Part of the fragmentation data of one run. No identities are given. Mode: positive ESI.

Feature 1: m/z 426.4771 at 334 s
115.1111/0.82
123.0389/0.84
137.0932/0.67
140.0112/1.00
149.0229/0.87
149.1258/0.75
158.0972/0.77
165.0159/0.74
173.1075/0.79
177.0882/0.92
180.1060/0.82
183.0256/0.72
185.1311/0.75
198.0677/0.74
200.0650/0.72
217.0822/0.69
241.1951/0.74
249.0164/0.79
259.1647/0.74
260.1361/0.69
288.9167/0.79
335.1635/0.84
361.2594/0.92
370.1779/0.82
371.1416/0.72
385.2500/0.79
387.7338/0.95
420.8839/0.69

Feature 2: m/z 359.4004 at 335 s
96.0991/0.09
105.0672/0.15
122.0939/0.11
124.1251/0.16
137.0980/0.08
151.0733/0.08
174.8976/0.07
175.1029/0.07
182.1503/0.08
193.0515/0.07
222.1621/0.18
223.0088/0.08
246.1491/0.08
258.9409/0.07
275.1536/0.09
279.1932/1.00
280.1974/0.25
288.9190/0.07
292.1747/0.08
294.2154/0.11
299.1606/0.08
304.2442/0.08
311.1280/0.07
313.1299/0.08
322.1507/0.07
323.1514/0.07
333.1564/0.09
351.1999/0.07

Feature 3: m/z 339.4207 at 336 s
55.9368/0.18
74.9552/0.16
126.0610/0.15
139.1087/0.19
149.0227/0.16
167.0362/0.14
177.1280/0.15
208.1445/0.15
213.1633/0.17
218.1478/0.16
238.0599/0.16
263.1302/0.37
276.2237/0.16
277.2169/0.32
279.0815/0.16
295.1642/0.17
295.6742/0.16
297.1746/0.19
301.1759/0.35
301.2170/0.22
313.1645/0.35
319.2265/1.00
320.2265/0.33
327.6734/0.16
337.0970/0.22
337.1409/0.21
337.1933/0.27
337.2358/0.23

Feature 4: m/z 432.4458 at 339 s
105.0723/0.58
123.0412/0.54
149.0809/0.55
149.1369/0.64
163.0514/0.54
163.0794/0.51
196.0931/0.67
215.0936/0.55
216.1015/0.53
238.1121/0.54
243.1366/0.59
248.1792/0.59
272.1813/0.60
282.2080/1.00
291.1823/0.56
322.8937/0.60
333.1671/0.54
346.2396/0.71
351.2407/0.55
377.9938/0.58
379.2404/0.56
386.1373/0.56
397.2453/0.55
415.2698/0.67
415.8056/0.59
429.2641/0.80
430.2849/0.74
430.3908/0.58

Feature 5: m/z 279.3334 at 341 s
101.9511/0.39
107.0806/0.53
111.0827/0.31
119.0878/0.31
121.1018/0.59
133.1020/0.38
135.0788/0.34
135.1134/0.34
146.1032/0.31
147.9996/0.32
149.1340/0.33
151.1091/0.30
151.1438/0.61
162.9753/0.36
165.1312/0.38
175.1503/0.31
177.0937/0.32
179.1423/0.53
183.0339/0.32
199.1506/0.33
200.1117/0.33
207.2054/0.30
217.2012/0.34
235.2035/0.63
236.2065/0.32
250.9199/0.31
263.1456/0.34
277.2152/1.00

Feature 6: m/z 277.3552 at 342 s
97.1003/0.49
99.0847/0.43
107.0853/0.63
109.0954/0.40
119.0849/0.55
120.0931/0.44
134.1025/0.34
135.1133/0.69
149.0934/0.41
149.1328/0.51
151.1117/0.74
157.1035/0.60
161.0937/0.41
161.1290/0.63
163.1187/0.36
163.1406/0.42
164.1052/0.52
177.1319/0.51
179.1444/1.00
187.0749/0.39
192.1267/0.40
221.1529/0.51
231.1730/0.45
235.1345/0.39
239.9180/0.41
259.1967/0.37
261.9884/0.42
275.2066/0.47

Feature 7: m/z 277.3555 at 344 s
93.0657/0.41
105.0725/0.34
107.0457/0.34
107.0951/0.39
121.1020/0.40
131.0875/0.34
133.0995/0.46
135.1171/1.00
147.1127/0.37
150.1384/0.40
151.1091/0.61
151.9910/0.43
158.8214/0.34
159.1182/0.44
161.1290/0.35
176.1462/0.42
178.0191/0.42
179.1410/0.66
180.1549/0.41
192.8830/0.39
205.1274/0.38
208.1792/0.34
209.1737/0.37
219.0836/0.39
219.1778/0.38
221.1521/0.70
234.9545/0.40
259.2037/0.68

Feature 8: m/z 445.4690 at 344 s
107.9637/1.00
117.1095/0.64
126.9900/0.81
150.0058/0.64
183.0017/0.77
193.1069/0.86
201.0728/0.70
229.1084/0.59
250.1705/0.56
298.1636/0.70
300.1113/0.61
318.6537/0.59
331.1984/0.78
333.1711/0.56
339.1830/0.63
351.0659/0.70
351.1815/0.75
356.1317/0.66
369.1649/0.72
372.1835/0.61
380.1791/0.78
410.0891/0.59
411.2786/0.73
413.7031/0.59
422.1756/0.83
425.2883/0.63

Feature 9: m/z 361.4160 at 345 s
121.0676/0.68
143.0008/0.94
149.0157/1.00
159.9619/0.62
160.0878/1.00
181.0503/0.76
193.0545/0.98
225.1207/0.67
239.0622/0.60
249.0925/0.73
259.0598/0.60
259.1014/0.68
263.1588/0.67
274.1351/0.68
278.2053/0.97
281.1433/0.65
282.1451/0.64
284.1404/0.76
291.1693/0.68
301.1741/0.60
305.1580/0.65
317.2100/0.73
318.2066/0.62
330.2290/0.62
332.2242/0.62
337.0649/0.76
341.2751/0.64
359.1980/0.78

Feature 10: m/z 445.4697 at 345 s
125.0959/0.59
153.0895/0.62
162.0928/0.42
186.9867/0.52
187.0696/0.49
192.0937/0.65
195.1307/0.58
206.1290/0.57
225.1386/0.56
229.1297/0.58
247.1681/0.57
250.1738/0.44
276.1978/0.42
334.1599/0.51
339.1942/0.51
357.2893/0.49
376.1709/0.44
393.1918/0.43
393.2904/0.49
399.2114/0.53
410.2330/1.00
411.1233/0.76
418.1548/0.44
420.1099/0.44
425.1901/0.44
429.2375/0.42
442.2986/0.42
443.3034/0.53

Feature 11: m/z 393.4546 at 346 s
95.0857/0.12
123.1209/0.15
137.1308/0.18
138.9838/0.14
143.1436/0.20
149.0217/0.22
149.9620/0.11
158.0902/0.14
161.1010/0.11
170.9082/0.12
201.1547/0.11
211.1361/0.13
215.0094/0.12
235.1499/0.13
251.0053/0.11
276.2673/0.12
283.1877/0.16
295.1870/0.40
305.1371/0.12
312.9191/0.15
317.2085/1.00
318.2097/0.29
327.1989/0.11
351.1857/0.11
353.1120/0.13
379.2826/0.20
391.2098/0.11
391.2452/0.13

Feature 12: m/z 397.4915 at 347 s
113.0238/0.05
155.0603/0.05
169.0879/0.07
197.1201/0.05
199.0719/0.06
211.1295/0.06
253.1775/0.08
254.1833/0.12
265.1796/0.05
267.1274/0.05
269.1744/0.09
280.1100/0.05
283.1880/0.19
294.1862/0.13
295.1875/1.00
296.1930/0.18
297.1933/0.07
317.2105/0.38
318.2091/0.11
321.2402/0.05
336.0829/0.06
337.2036/0.08
349.1339/0.06
363.2488/0.24
364.2566/0.06
379.2831/0.25
380.2820/0.11
395.2662/0.18

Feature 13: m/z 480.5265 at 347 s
129.0747/0.66
134.0614/0.64
173.1315/0.70
177.0727/0.58
177.1071/1.00
200.0331/0.58
224.1008/0.58
270.8932/0.61
279.1452/0.67
284.1168/0.63
296.1265/0.66
301.1671/0.61
302.1796/0.67
309.2169/0.56
317.1213/0.58
343.2202/0.64
358.2715/0.73
376.1708/0.67
377.1091/0.59
395.2538/0.63
400.2535/0.97
409.1471/0.69
409.2932/0.75
441.2929/0.63
446.2947/0.59
463.2493/0.59
478.2098/0.59
478.2977/0.72

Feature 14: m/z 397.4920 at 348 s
113.0182/0.09
121.0696/0.06
137.0980/0.07
137.1563/0.07
140.1386/0.06
160.9496/0.07
178.1252/0.06
198.8135/0.06
203.1394/0.12
219.1384/0.08
225.1485/0.12
244.1367/0.06
283.1878/0.14
295.1859/1.00
296.1920/0.17
303.2386/0.07
317.2083/0.25
318.2107/0.12
319.2291/0.07
329.8382/0.06
333.1636/0.07
339.1901/0.09
358.3200/0.06
363.2490/0.24
364.2498/0.10
378.2455/0.08
379.2840/0.17
395.2672/0.08

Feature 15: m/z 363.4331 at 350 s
117.0878/0.22
118.0695/0.21
184.1257/0.19
188.0639/0.25
195.1026/0.19
217.0239/0.18
229.1895/0.20
241.2170/0.22
248.1290/0.23
274.1050/0.27
278.2064/0.55
286.1323/0.19
298.8853/0.21
301.1656/0.24
303.1173/0.23
303.1900/0.18
305.1594/0.20
307.0547/0.19
309.1816/0.20
316.1862/0.23
320.2501/0.18
323.2300/0.21
332.2563/0.24
345.2409/0.18
349.1819/0.25
361.1840/0.14
361.2335/1.00

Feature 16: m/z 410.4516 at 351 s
147.0777/0.10
182.0710/0.08
183.0547/0.18
185.0548/0.13
198.0676/0.05
200.0828/0.17
200.1201/0.06
202.0828/0.09
219.1452/0.05
304.7196/0.05
323.0940/0.05
331.2668/0.05
332.2542/0.10
333.2558/0.06
340.1906/0.08
342.9304/0.05
343.2105/0.06
352.2802/0.05
370.1265/0.05
371.1642/0.07
372.2446/0.16
378.2171/1.00
379.2225/0.16
380.2172/0.17
381.2149/0.07
385.4612/0.06
394.2794/0.07
395.2705/0.05

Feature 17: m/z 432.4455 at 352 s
226.9485/0.60
354.2366/0.99
396.2529/1.00
429.2725/0.59
430.2701/0.86
430.3303/0.61

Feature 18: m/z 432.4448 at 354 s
117.0686/0.55
219.1485/0.56
396.2487/1.00
397.2516/0.95
429.2738/0.68

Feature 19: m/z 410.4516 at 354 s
50.0133/0.04
109.0996/0.04
119.0851/0.13
129.0679/0.12
147.0787/0.18
155.0241/0.04
157.0611/0.05
165.0456/0.04
168.0383/0.05
182.0717/0.20
183.0561/0.45
184.0609/0.06
185.0524/0.17
191.1792/0.05
200.0816/0.21
202.0798/0.07
269.1898/0.06
276.9323/0.05
294.1236/0.04
297.1203/0.05
307.2050/0.04
330.8873/0.05
350.9170/0.04
353.6767/0.04
378.2193/1.00
379.2234/0.27
380.2149/0.35
381.2188/0.05

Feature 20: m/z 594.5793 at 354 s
133.0769/0.61
158.9820/0.55
161.0672/0.51
198.0402/0.54
215.1436/0.53
220.0920/0.52
238.1217/0.58
261.1840/0.51
267.0884/0.63
269.9248/0.49
273.0983/0.57
278.1986/0.52
278.2285/0.71
286.1427/0.52
339.1868/0.93
341.1317/0.60
378.2072/0.58
391.4616/0.54
406.2305/0.54
439.2701/0.93
456.2529/0.67
467.1673/0.52
498.2897/1.00
534.2631/0.94
535.2536/0.84
565.7420/0.49
573.7109/0.51
578.2997/0.53

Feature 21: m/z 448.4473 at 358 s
105.0706/0.23
116.8923/0.27
143.0462/0.23
147.0768/0.26
163.0977/0.24
176.0689/0.46
177.1656/0.30
195.0182/0.41
212.0464/0.57
221.0319/0.24
249.1901/0.49
250.1778/0.44
260.9465/0.26
262.2098/0.22
267.1311/0.23
283.1723/0.22
301.1744/0.23
319.2121/0.23
355.8620/0.22
365.0942/0.21
393.2830/0.21
416.1924/0.33
418.2121/1.00
419.2134/0.49
420.2078/0.51
428.1003/0.27
446.2237/0.33
446.2672/0.34

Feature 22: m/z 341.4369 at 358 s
113.0227/0.74
128.9506/0.61
135.1184/0.62
140.9551/0.67
153.0528/0.64
164.9451/0.62
194.0291/0.88
195.1281/0.55
219.1517/0.86
224.1399/0.58
263.1656/0.53
271.1164/1.00
275.1972/0.59
293.1523/0.62
301.1295/0.53
303.2293/0.95
313.1659/0.58
321.1453/0.70
322.3155/0.52
325.1188/0.65
338.2608/0.55
339.2475/0.65

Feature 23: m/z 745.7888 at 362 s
143.0772/0.43
181.1148/0.34
245.9406/0.37
247.2028/0.38
255.2219/0.39
361.2381/0.38
364.1899/0.40
369.2289/0.34
381.1794/0.93
387.2457/0.41
405.2793/0.47
414.2059/0.34
420.2042/0.44
421.1469/0.36
427.1786/0.35
529.2354/0.37
540.2914/0.35
550.7472/0.39
618.3120/0.94
619.2986/0.69
632.0406/0.34
632.3251/1.00
633.3403/0.61
635.3395/0.59
649.4390/0.34
679.4498/0.49
700.3425/0.40
742.8600/0.38

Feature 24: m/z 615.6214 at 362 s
137.0660/0.16
154.1010/0.16
157.0492/0.15
210.1504/0.17
213.1249/0.17
214.1292/0.19
254.0740/0.14
267.0861/0.21
273.1058/0.17
330.2047/0.14
331.0476/0.15
336.2118/0.14
389.1242/0.14
393.1869/0.29
437.2638/1.00
438.2787/0.15
439.2446/0.16
459.7759/0.16
463.2487/0.27
464.2434/0.21
469.7397/0.14
565.2737/0.16
575.3199/0.15
597.3055/0.91
598.3083/0.79
599.3056/0.25
610.3557/0.14
613.3397/0.16

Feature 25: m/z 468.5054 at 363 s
138.0625/0.48
161.0892/0.51
162.0528/0.44
164.9581/0.41
169.0980/0.49
189.1577/0.54
207.0706/0.41
209.0163/0.52
210.0790/0.55
212.0909/0.39
237.1074/0.39
288.1058/0.42
301.1681/0.47
312.1252/0.47
322.0058/0.52
324.2160/0.42
330.9130/0.40
345.1982/0.42
346.2266/0.42
365.2318/0.47
399.2445/0.51
403.2618/0.49
413.1829/0.42
431.2644/0.48
434.2154/0.63
465.3258/0.54
466.2139/1.00
466.3865/0.41

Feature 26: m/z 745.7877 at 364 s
268.0900/0.05
274.1383/0.30
286.1023/0.11
369.2148/0.11
381.1773/0.22
382.1855/0.05
387.2249/0.05
399.1909/0.08
401.2024/0.05
513.2731/0.05
535.2804/0.06
536.2786/0.05
631.3478/0.05
632.3310/1.00
633.3311/0.23
634.3328/0.07
717.4091/0.05

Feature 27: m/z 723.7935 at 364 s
107.0832/0.34
135.0810/0.36
150.1356/0.17
191.1332/0.18
206.1554/0.24
218.1157/0.47
219.1184/0.18
220.1675/0.26
221.1716/0.16
224.1636/0.27
228.1007/0.34
238.1875/0.16
246.1119/1.00
262.1438/0.47
275.0065/0.15
311.3806/0.15
331.2011/0.89
337.2488/0.22
342.0376/0.15
359.2001/0.19
366.2480/0.20
396.2555/0.17
472.2869/0.39
490.2909/0.76
491.2919/0.37
695.4351/0.25
696.4430/0.18
697.4536/0.24

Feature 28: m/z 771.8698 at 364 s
187.0784/0.44
189.1360/0.55
201.0849/0.47
209.0221/0.54
260.0865/0.37
277.2646/0.36
307.1295/0.37
315.2299/0.46
323.1781/0.38
364.1491/0.39
367.2462/0.39
387.1528/0.38
395.2158/0.37
396.2496/1.00
398.2594/0.60
400.2671/0.38
400.6931/0.44
401.1672/0.59
438.1466/0.38
465.3132/0.36
517.2899/0.39
584.3848/0.39
616.2589/0.56
638.3337/0.44
648.3358/0.44
693.5894/0.38
708.3281/0.38
769.3183/0.37

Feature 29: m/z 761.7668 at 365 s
121.0658/0.63
133.0983/0.72
165.1244/0.55
173.0819/0.49
196.1527/0.51
246.8438/0.51
345.1762/0.51
355.0977/0.55
366.1071/0.51
375.2506/0.56
376.2650/0.56
444.1727/0.64
445.2804/0.49
458.2245/0.63
471.2329/0.88
627.1830/0.61
632.3330/0.79
633.3395/0.52
634.3030/0.77
646.3564/0.52
648.3063/0.53
662.2707/0.52
675.2262/0.71
697.0626/0.57
705.3712/0.55
708.7307/0.63
717.4067/0.57
759.4318/1.00

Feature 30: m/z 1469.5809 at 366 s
745.4151/1.00
746.4182/0.48
747.4212/0.15
748.4260/0.03
1467.8381/0.03

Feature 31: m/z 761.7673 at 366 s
125.0607/0.66
131.0470/0.67
167.0938/0.89
183.0833/0.81
270.0796/0.61
320.2340/1.00
324.0872/0.62
339.1881/0.70
371.9165/0.70
381.1901/0.86
390.1298/0.64
421.2255/0.66
424.8882/0.86
425.0891/0.69
439.0050/0.75
469.2849/0.67
516.2812/0.73
550.2537/0.84
555.2543/0.61
566.1939/0.61
648.3036/0.95
698.7183/0.64
703.1272/0.64
703.3066/0.77
717.0764/0.62
719.4492/0.61
730.4471/0.62
759.2250/0.64

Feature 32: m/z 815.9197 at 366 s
161.1322/0.08
163.0727/0.09
179.0673/0.09
190.0428/0.10
222.0898/0.08
243.1225/0.09
274.1401/0.09
329.2403/0.09
339.1112/0.08
352.2054/0.10
388.2340/0.09
395.1644/0.08
397.1405/0.09
446.1961/0.09
477.0690/0.08
503.2497/0.09
539.3036/0.09
548.2347/0.09
563.1444/0.09
579.6856/0.07
632.3340/0.10
653.7678/0.11
744.4354/0.10
745.4120/1.00
746.4172/0.61
747.4167/0.45
761.3941/0.08
777.2800/0.08

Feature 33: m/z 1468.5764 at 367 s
745.4170/1.00
746.4191/0.49
747.4218/0.10
748.4227/0.02

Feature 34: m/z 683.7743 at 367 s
105.0689/0.76
142.0679/0.63
156.9820/0.65
169.0827/0.61
170.0932/0.73
208.0970/0.90
227.0902/0.76
256.1357/0.73
256.9611/0.76
258.1489/0.60
291.1603/0.73
301.0890/0.73
331.1819/0.69
361.2090/0.82
361.2354/0.66
416.1653/0.71
417.2293/0.61
440.0187/0.66
455.7621/0.84
467.1866/0.73
476.2152/0.71
480.2285/0.69
504.2680/0.61
585.2656/0.79
613.3633/0.81
615.3013/1.00
663.1929/0.69
681.3886/0.61

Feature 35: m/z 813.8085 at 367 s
151.0317/0.08
247.1971/0.07
272.2256/0.07
278.1434/0.09
291.0789/0.06
305.1314/0.07
307.1575/0.06
311.1245/0.06
321.9490/0.06
343.1573/0.07
357.1479/0.07
378.2553/0.06
397.2397/0.06
425.1919/0.06
470.1974/0.06
491.3238/0.06
525.3444/0.06
623.3275/0.06
632.3254/0.07
633.3257/0.09
685.3458/0.06
723.4255/0.10
745.4143/1.00
746.4153/0.39
747.4149/0.26
767.3895/0.06
768.3917/0.07
793.3372/0.07

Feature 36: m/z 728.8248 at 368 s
161.1348/0.06
206.1531/0.09
218.1184/0.14
220.1638/0.08
221.1687/0.06
224.1644/0.05
229.1074/0.09
246.1120/0.14
247.1122/0.07
262.1401/0.06
263.8737/0.06
314.1878/0.06
359.1888/0.06
361.2045/0.07
445.3015/0.07
472.2831/0.09
473.2855/0.08
490.2834/0.08
491.2931/0.08
492.2856/0.06
493.2971/0.07
604.3350/0.06
612.3685/0.09
696.4459/0.07
697.4504/0.08
724.4337/0.50
725.4399/1.00
726.4389/0.25

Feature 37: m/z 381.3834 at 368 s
103.0758/0.33
131.0488/0.28
152.0335/0.31
196.1307/0.57
201.1303/0.30
218.0494/0.31
222.1138/0.32
235.0839/0.30
237.0912/0.29
264.1298/0.30
289.0821/0.37
295.1602/0.29
301.1395/0.79
302.1423/0.55
303.1379/0.41
307.2218/1.00
318.0980/0.31
321.1464/0.39
325.1809/0.31
341.1432/0.36
350.2296/0.28
351.2741/0.30
360.1927/0.29
367.1971/0.30
369.1517/0.34
373.1957/0.31
374.2034/0.31
374.6962/0.31

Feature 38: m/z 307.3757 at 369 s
140.9178/0.36
153.0878/0.34
177.1583/0.41
181.0833/0.36
192.0312/0.32
195.1399/0.47
214.9113/0.32
228.2011/0.34
229.0374/0.32
239.1249/0.31
269.1422/0.30
275.2015/0.39
302.1396/0.31
305.1542/1.00
305.2081/0.35

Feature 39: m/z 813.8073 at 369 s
175.0672/0.07
184.0890/0.07
196.1334/0.08
204.0443/0.08
246.1194/0.06
246.1444/0.07
273.2246/0.07
290.1903/0.06
344.1128/0.07
381.1944/0.15
409.1854/0.07
420.1649/0.07
422.1763/0.08
444.1018/0.07
494.2524/0.08
555.2220/0.08
575.6979/0.08
577.2839/0.07
632.3246/0.11
633.3314/0.13
667.8693/0.08
745.4139/1.00
746.4141/0.43
746.6364/0.07
747.4113/0.15
764.1733/0.07
810.0640/0.08
811.5598/0.11

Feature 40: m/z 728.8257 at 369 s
61.0287/0.08
136.0804/0.09
199.1206/0.08
206.1522/0.10
207.1528/0.11
218.1181/0.17
219.1137/0.07
225.1815/0.11
246.1062/0.08
247.1122/0.09
267.1743/0.07
270.2139/0.08
333.2053/0.12
361.2041/0.08
402.1685/0.09
490.2891/0.08
491.2932/0.08
492.3017/0.12
514.1005/0.07
554.1161/0.07
654.2824/0.09
657.4365/0.07
697.4607/0.20
724.4381/0.19
725.3624/0.11
725.4374/1.00
726.4406/0.35
726.9060/0.07

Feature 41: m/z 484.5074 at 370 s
144.0910/0.84
147.9982/0.95
179.1422/0.85
183.1455/0.61
202.0825/0.89
203.0254/0.56
246.0696/0.69
263.2022/0.89
291.1064/0.73
295.1874/0.90
303.8126/0.58
305.1805/0.60
316.2486/1.00
350.8817/0.69
367.2774/0.60
395.2323/0.56
405.2750/0.89
411.2328/0.56
412.1693/0.85
439.1934/0.65
441.1887/0.60
441.3099/0.94
441.8200/0.58
444.1819/0.60
475.2160/0.60
481.2590/0.50
482.2593/0.58

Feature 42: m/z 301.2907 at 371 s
95.0862/0.35
105.0670/0.38
125.1321/1.00
135.0842/0.37
141.0643/0.44
165.1681/0.43
180.1048/0.51
186.0948/0.45
193.1560/0.65
197.1463/0.44
212.2363/0.37
215.1797/0.87
221.1571/0.38
222.0664/0.36
231.2156/0.48
232.2161/0.38
238.9711/0.43
239.2348/0.74
249.2321/0.42
251.1974/0.48
258.2739/0.44
260.1478/0.38
267.2287/0.36
268.2585/0.49
281.1394/0.63
282.2735/0.36
299.0558/0.37
299.3139/0.50

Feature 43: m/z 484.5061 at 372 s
127.1163/0.65
133.1005/0.57
164.0322/0.82
167.9541/0.75
187.1059/0.66
201.0563/0.79
237.1998/0.60
245.0835/0.76
253.1262/0.75
256.0882/0.63
259.1155/0.68
267.1419/0.62
280.1914/0.59
289.1813/0.79
304.1212/0.94
307.2181/0.76
314.1750/1.00
316.9813/0.60
320.1525/0.78
323.1906/0.81
334.2816/0.65
348.2256/0.72
388.2950/0.65
413.2403/0.75
429.3007/0.71
430.2040/0.66
470.2324/0.63
482.8101/0.60

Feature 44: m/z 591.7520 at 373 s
149.0455/0.03
189.0869/0.03
189.1580/0.03
215.0921/0.03
217.0457/0.03
291.2203/0.04
292.7991/0.03
301.1407/0.09
302.1416/0.06
305.2036/0.05
307.2238/0.25
308.2263/0.14
309.1123/0.04
311.2184/1.00
312.2242/0.09
313.2247/0.04
317.1081/0.03
351.1280/0.03
359.1776/0.06
366.2520/0.03
369.1383/0.05
405.0103/0.03
411.2485/0.05
431.3766/0.04
477.2910/0.03
491.2226/0.04
573.3964/0.05
575.4019/0.03

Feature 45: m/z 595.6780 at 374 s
158.9650/0.12
171.0640/0.25
219.0286/0.13
253.0499/0.11
267.1123/0.13
279.1962/0.13
301.1359/0.18
301.1905/0.16
309.1117/0.21
311.2176/1.00
312.2237/0.20
315.1890/0.18
319.2307/0.13
325.1411/0.11
330.1905/0.12
331.1927/0.13
352.1681/0.12
363.1551/0.12
369.1495/0.15
373.1069/0.13
388.2340/0.11
428.1631/0.11
445.0789/0.11
446.1079/0.13
469.2357/0.15
516.2612/0.12
585.2895/0.13
593.8937/0.13

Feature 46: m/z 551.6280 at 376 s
113.9643/0.36
135.0820/0.37
142.0610/0.50
143.1396/0.36
145.1030/0.46
182.1184/0.38
185.0775/0.46
186.0868/0.40
192.0534/0.39
215.1068/0.37
217.0664/0.37
239.1004/0.37
243.1073/0.39
248.2153/0.35
251.1801/0.43
311.2512/0.35
323.1393/0.36
340.9535/0.50
385.1399/0.39
386.7542/0.52
458.7877/0.36
462.0921/0.47
507.0560/0.38
516.1432/0.36
531.1296/0.36
532.5750/0.42
548.2319/0.38
549.2080/1.00

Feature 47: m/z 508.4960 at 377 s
120.0832/0.56
123.0846/0.35
148.0748/0.52
149.0047/0.31
160.0755/0.34
163.0729/0.58
180.1033/0.51
181.1026/0.48
192.1045/0.30
203.0669/0.56
208.0978/0.65
223.0932/0.49
230.0750/0.42
232.1669/0.45
243.1265/0.37
250.1731/0.52
251.1868/0.30
263.0862/0.55
289.1753/0.30
335.7392/0.30
382.2334/0.33
418.2570/0.37
430.2681/0.31
440.2444/0.47
442.2490/0.32
448.2307/0.66
476.2195/0.53
506.2624/1.00

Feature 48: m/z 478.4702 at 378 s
110.0565/0.51
132.0905/0.70
149.0873/0.78
150.0850/0.50
163.0682/0.53
184.0760/0.59
184.1294/0.58
191.0322/0.57
193.0450/0.58
199.1212/0.50
202.0858/0.57
215.1803/0.51
218.1529/0.54
250.1765/0.79
261.1153/0.85
263.1479/0.53
278.2093/0.61
279.2025/0.58
281.1846/0.68
286.1811/0.53
296.2248/0.64
327.1927/1.00
336.0309/0.54
339.1846/0.63
357.1943/0.64
400.1930/0.61
422.3427/0.71
460.2858/0.67

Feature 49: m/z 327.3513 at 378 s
129.0328/0.81
145.1034/0.89
171.1177/0.70
183.1004/0.54
184.0977/0.90
285.2728/0.83
291.2938/0.59
313.1725/0.62
321.7681/1.00
325.3398/0.64

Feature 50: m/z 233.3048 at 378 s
91.0481/0.12
99.9867/0.08
107.0846/0.12
119.0890/0.10
121.0988/0.09
122.1018/0.10
130.0761/0.11
132.0839/0.08
132.1774/0.09
133.0998/0.09
135.0811/0.09
135.1147/0.16
145.0999/0.10
147.1161/0.17
149.0958/0.09
159.1165/0.34
161.1329/0.21
165.1327/0.10
173.1315/0.18
174.1028/0.10
175.1071/0.10
175.1479/0.14
177.1589/0.10
187.1489/0.09
189.1611/0.45
215.1779/1.00
216.1806/0.35
231.0841/0.08

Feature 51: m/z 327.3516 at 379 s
107.0467/0.50
119.1042/0.58
121.0227/0.47
151.0961/0.54
171.0408/0.50
175.0021/0.47
183.0983/0.60
184.1033/0.40
197.0130/0.54
225.0780/0.56
229.0775/0.46
243.2106/0.44
253.0291/0.48
261.2250/0.47
268.0966/0.51
286.2878/1.00
295.1584/0.90
303.2972/0.52
311.1928/0.50
313.1763/0.79
325.2721/0.41

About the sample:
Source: Cyanobacteria
Mass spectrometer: maXis
Preparation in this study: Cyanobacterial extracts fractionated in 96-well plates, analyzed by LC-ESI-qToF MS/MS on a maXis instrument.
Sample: method: LC-ESI-qToF MS/MS, maXis
Project: Cyanobacteria
Repository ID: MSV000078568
